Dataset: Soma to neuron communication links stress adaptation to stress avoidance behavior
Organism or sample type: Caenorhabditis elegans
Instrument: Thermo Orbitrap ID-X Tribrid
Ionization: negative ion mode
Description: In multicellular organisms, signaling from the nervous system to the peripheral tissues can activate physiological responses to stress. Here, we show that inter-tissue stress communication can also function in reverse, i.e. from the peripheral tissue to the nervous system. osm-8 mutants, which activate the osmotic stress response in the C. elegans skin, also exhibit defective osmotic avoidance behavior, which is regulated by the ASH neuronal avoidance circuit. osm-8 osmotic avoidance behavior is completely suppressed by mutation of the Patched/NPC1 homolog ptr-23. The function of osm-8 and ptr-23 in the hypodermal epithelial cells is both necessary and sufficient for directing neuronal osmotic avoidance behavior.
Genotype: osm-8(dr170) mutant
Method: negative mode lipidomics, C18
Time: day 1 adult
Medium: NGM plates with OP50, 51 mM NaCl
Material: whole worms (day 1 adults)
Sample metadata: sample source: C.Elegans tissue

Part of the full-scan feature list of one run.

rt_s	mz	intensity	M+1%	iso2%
561	605.281	3.9e4	-	-
562	437.202	3.7e4	-	-
564	853.578	1.3e5	-	-
564	762.507	1.3e5	45	-
564	908.561	1.1e5	50	-
564	515.322	5.4e4	-	-
564	401.290	5.1e4	-	-
564	744.554	3.8e4	-	-
566	555.383	2.4e5	48	-
566	834.528	7.6e4	-	-
566	445.171	4.0e4	-	-
567	745.501	1.8e5	-	-
567	396.348	1.1e5	-	-
567	920.562	9.5e4	-	-
567	541.392	8.2e4	-	-
567	295.155	4.9e4	-	-
567	415.306	4.4e4	-	-
569	693.473	1.1e5	-	-
569	281.139	8.3e4	-	-
569	420.231	4.9e4	-	-
569	289.998	4.9e4	-	-
569	448.226	4.5e4	-	-
569	344.179	4.4e4	-	-
569	339.217	4.3e4	-	-
569	411.238	4.1e4	-	-
570	485.457	2.4e5	34	-
570	840.530	6.1e4	74	-
570	467.374	5.6e4	-	-
570	353.306	4.9e4	-	-
570	575.270	4.9e4	-	-
570	397.295	4.8e4	-	-
570	429.285	4.7e4	-	-
570	416.200	4.6e4	-	-
570	453.358	4.3e4	-	-
570	346.195	3.9e4	-	-
572	850.558	1.5e5	-	-
572	867.549	1.1e5	51	-
572	473.274	1.1e5	-	-
572	371.243	8.4e4	-	-
572	353.269	7.7e4	-	-
572	545.296	7.2e4	-	-
572	443.301	5.6e4	-	-
572	471.332	5.1e4	-	-
572	543.280	4.6e4	-	-
572	402.221	4.2e4	-	-
572	309.134	4.2e4	-	-
572	497.384	3.8e4	-	-
572	439.342	3.8e4	-	-
573	686.476	1.8e5	46	-
573	475.254	1.7e5	32	-
573	455.337	6.3e4	-	-
573	462.242	5.6e4	-	-
573	439.379	5.5e4	-	-
573	284.122	5.0e4	-	-
573	573.327	4.9e4	-	-
573	302.132	4.6e4	-	-
573	499.364	4.4e4	-	-
573	557.296	4.1e4	-	-
573	427.342	3.8e4	-	-
575	501.306	8.2e4	-	-
575	381.373	7.3e4	-	-
575	339.254	6.2e4	-	-
575	341.123	6.0e4	-	-
575	376.205	5.1e4	-	-
575	469.317	5.1e4	-	-
575	513.270	5.1e4	-	-
575	513.306	5.0e4	-	-
575	461.311	4.7e4	-	-
575	416.021	4.4e4	-	-
575	474.242	3.9e4	-	-
575	483.368	3.8e4	-	-
576	341.269	7.2e4	-	-
576	589.323	5.6e4	-	-
576	1028.580	5.4e4	-	-
576	455.301	5.1e4	-	-
576	587.307	5.1e4	-	-
576	373.259	3.9e4	-	-
578	299.223	9.4e4	-	-
578	485.312	5.8e4	-	-
578	267.160	5.6e4	-	-
578	499.327	5.2e4	-	-
578	357.264	5.1e4	-	-
578	469.353	5.0e4	-	-
578	270.252	4.9e4	-	-
578	327.108	4.4e4	-	-
578	603.302	4.4e4	-	-
578	433.280	4.3e4	-	-
578	434.247	3.7e4	-	-
579	783.517	1.0e5	43	-
579	347.207	8.6e4	-	-
579	761.580	8.4e4	-	-
579	359.243	6.0e4	-	-
579	478.237	4.7e4	-	-
579	455.374	4.1e4	-	-
581	798.528	2.4e5	58	-
581	792.517	1.6e5	50	-
581	764.543	1.5e5	49	-
581	884.562	9.1e4	-	-
581	474.286	5.8e4	-	-
581	603.338	4.8e4	-	-
